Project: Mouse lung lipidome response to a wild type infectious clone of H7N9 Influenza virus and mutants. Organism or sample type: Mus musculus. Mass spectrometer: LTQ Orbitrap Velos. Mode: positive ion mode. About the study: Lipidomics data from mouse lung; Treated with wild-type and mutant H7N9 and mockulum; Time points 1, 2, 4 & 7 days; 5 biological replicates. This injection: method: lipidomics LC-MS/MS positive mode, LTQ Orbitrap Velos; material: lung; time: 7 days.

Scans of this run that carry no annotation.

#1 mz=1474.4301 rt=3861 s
- DOMINANT (50-100%): 875.6095	873.5758
- MAJOR (15-50%): 599.6487	601.6458	874.5942
- MINOR (4-15%): 855.4485	901.6552	847.6200	1474.4229
- TRACE (0-4%): 857.5466

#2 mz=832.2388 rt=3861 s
- DOMINANT (50-100%): 355.0698
- MAJOR (15-50%): 299.0617	221.0842	281.0512	149.0448	359.0285	285.0096	415.0366	225.0428	239.0947

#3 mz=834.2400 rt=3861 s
- DOMINANT (50-100%): 355.0699	357.0678	221.0843	149.0449
- MAJOR (15-50%): 299.0618	356.0706	281.0512	285.0096	239.0948	225.0429

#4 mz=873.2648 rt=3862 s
- DOMINANT (50-100%): 813.6215
- MAJOR (15-50%): 814.7113	599.6190	854.9235
- MINOR (4-15%): 687.6879	855.8529	689.7208	184.1437	732.7380	830.8459

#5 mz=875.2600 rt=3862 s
- DOMINANT (50-100%): 733.8314	831.7401
- MAJOR (15-50%): 832.7097	734.7596
- MINOR (4-15%): 815.6904	816.7614	601.5775	857.9381	689.6477	752.7349

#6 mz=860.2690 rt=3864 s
- DOMINANT (50-100%): 801.6022
- MAJOR (15-50%): 674.6453	675.6547	773.5513	772.6516	355.0204	800.6981	841.8707	652.7068	817.6533

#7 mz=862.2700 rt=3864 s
- DOMINANT (50-100%): 802.6451	803.6912
- MAJOR (15-50%): 677.5992	775.5090
- MINOR (4-15%): 655.6027	357.1654	679.6407	764.7460	678.7255	804.6576

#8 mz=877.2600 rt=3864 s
- DOMINANT (50-100%): 735.7832	736.6981
- MAJOR (15-50%): 833.6040	184.0421	859.6647	834.6316	818.6411	817.6053
- MINOR (4-15%): 621.5310	858.8713

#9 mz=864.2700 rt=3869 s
- DOMINANT (50-100%): 184.0732
- MAJOR (15-50%): 146.9818	681.5788	659.5913
- MINOR (4-15%): 207.9979	668.3523	167.1238	202.9400	265.2800	148.0629

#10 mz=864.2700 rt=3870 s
- DOMINANT (50-100%): 805.6096
- MAJOR (15-50%): 804.6736	681.6616
- MINOR (4-15%): 183.9346	845.9259	782.6925	776.6876
- TRACE (0-4%): 678.7170	679.5947	474.5248

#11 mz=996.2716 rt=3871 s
- DOMINANT (50-100%): 236.9869
- MAJOR (15-50%): 237.9623	311.0345
- MINOR (4-15%): 835.7297	355.0259	356.1306	371.0494	312.0934	682.2164	341.0557

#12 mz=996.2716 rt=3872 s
- DOMINANT (50-100%): 237.0809
- MAJOR (15-50%): 355.1104	311.0807
- MINOR (4-15%): 371.1607	459.1296	445.1108	503.1899	607.1788	385.2311	429.1128

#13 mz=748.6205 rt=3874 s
- DOMINANT (50-100%): 184.0087
- MAJOR (15-50%): 364.2404
- MINOR (4-15%): 607.6066	385.2692	730.7003
- TRACE (0-4%): 184.9745

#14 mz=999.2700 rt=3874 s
- DOMINANT (50-100%): 237.0790
- MAJOR (15-50%): 238.0793	239.0757
- MINOR (4-15%): 240.0759	223.0650
- TRACE (0-4%): 884.7134	234.2062	959.6515	763.2192	572.3259

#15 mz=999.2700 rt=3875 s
- DOMINANT (50-100%): 237.0441	238.0236
- MAJOR (15-50%): 239.0312	837.7096
- MINOR (4-15%): 312.1241	311.1465	981.9001	980.9817	357.0447	430.1699

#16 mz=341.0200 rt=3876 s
- DOMINANT (50-100%): 285.3032	267.2816
- MAJOR (15-50%): 325.0898	323.2593	95.0806	281.3148	109.1073	123.1060	326.0418	111.1165

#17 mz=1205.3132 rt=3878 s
- DOMINANT (50-100%): 356.0900	355.1336	341.0622	430.1966
- MAJOR (15-50%): 448.0203	429.4501	342.1240	372.1846	1146.4683	327.0127

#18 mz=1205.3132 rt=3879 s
- DOMINANT (50-100%): 445.2691	355.2088	371.0991	430.1981
- MAJOR (15-50%): 341.1682	429.1796	520.1251	281.1093	446.3006	325.0414

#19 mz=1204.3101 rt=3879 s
- DOMINANT (50-100%): 445.1582	355.0918	429.0699	371.1366	341.0373
- MAJOR (15-50%): 518.9396	1091.1189	325.1009	281.0009	1144.1342

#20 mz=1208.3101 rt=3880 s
- DOMINANT (50-100%): 429.1302	1177.7302	327.0455	1190.1111	824.6029
- MAJOR (15-50%): 371.2985	1174.8193	1154.1073	1173.8721	295.0129

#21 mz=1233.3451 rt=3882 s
- DOMINANT (50-100%): 429.0710	1215.0870	1172.8662	847.7377	354.9489
- MAJOR (15-50%): 372.1050	1190.0018	445.2084	341.0833	1133.7330

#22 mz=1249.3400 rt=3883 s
- DOMINANT (50-100%): 1231.3696	1232.3358
- MAJOR (15-50%): 994.2163	666.4310	1031.8894	1214.4504	1117.1235	656.9080	580.3340	1105.2139

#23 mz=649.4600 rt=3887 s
- DOMINANT (50-100%): 649.4650
- MINOR (4-15%): 442.2949	443.2983	348.1803	593.4019
- TRACE (0-4%): 441.2913	347.1769	349.1837	147.1169	592.3981

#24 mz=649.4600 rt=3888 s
- DOMINANT (50-100%): 442.3579	443.3570
- MAJOR (15-50%): 441.3502	593.4642	592.4889
- MINOR (4-15%): 386.3102	348.1714	385.3525	387.2588	631.7525

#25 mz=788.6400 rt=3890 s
- DOMINANT (50-100%): 183.9944
- MAJOR (15-50%): 603.5664
- MINOR (4-15%): 770.7194	184.9850
- TRACE (0-4%): 769.6874	647.6744

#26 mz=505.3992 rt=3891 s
- DOMINANT (50-100%): 487.4885	283.0462	460.2137
- MAJOR (15-50%): 281.0775	488.4491	282.0341	417.1469	489.2403
- MINOR (4-15%): 447.4571	486.5040

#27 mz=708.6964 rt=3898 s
- DOMINANT (50-100%): 551.3273	607.3905	495.2655
- MINOR (4-15%): 184.0730	663.4525
- TRACE (0-4%): 439.2061	185.0768

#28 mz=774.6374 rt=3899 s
- DOMINANT (50-100%): 183.9727
- MAJOR (15-50%): 633.6190	731.5298
- MINOR (4-15%): 756.6863	390.2302	774.6324	650.5929
- TRACE (0-4%): 385.3029	755.7996

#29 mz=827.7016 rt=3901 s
- DOMINANT (50-100%): 183.9567
- MAJOR (15-50%): 767.7079	809.7648
- MINOR (4-15%): 768.6644	686.6233	184.8433
- TRACE (0-4%): 808.9236	766.6572	642.5929	769.6113

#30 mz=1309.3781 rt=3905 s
- DOMINANT (50-100%): 1261.3979	1275.4535
- MAJOR (15-50%): 1260.6974	431.0074	428.9995	1245.3279	1259.8391	281.0351	356.2042	571.5428
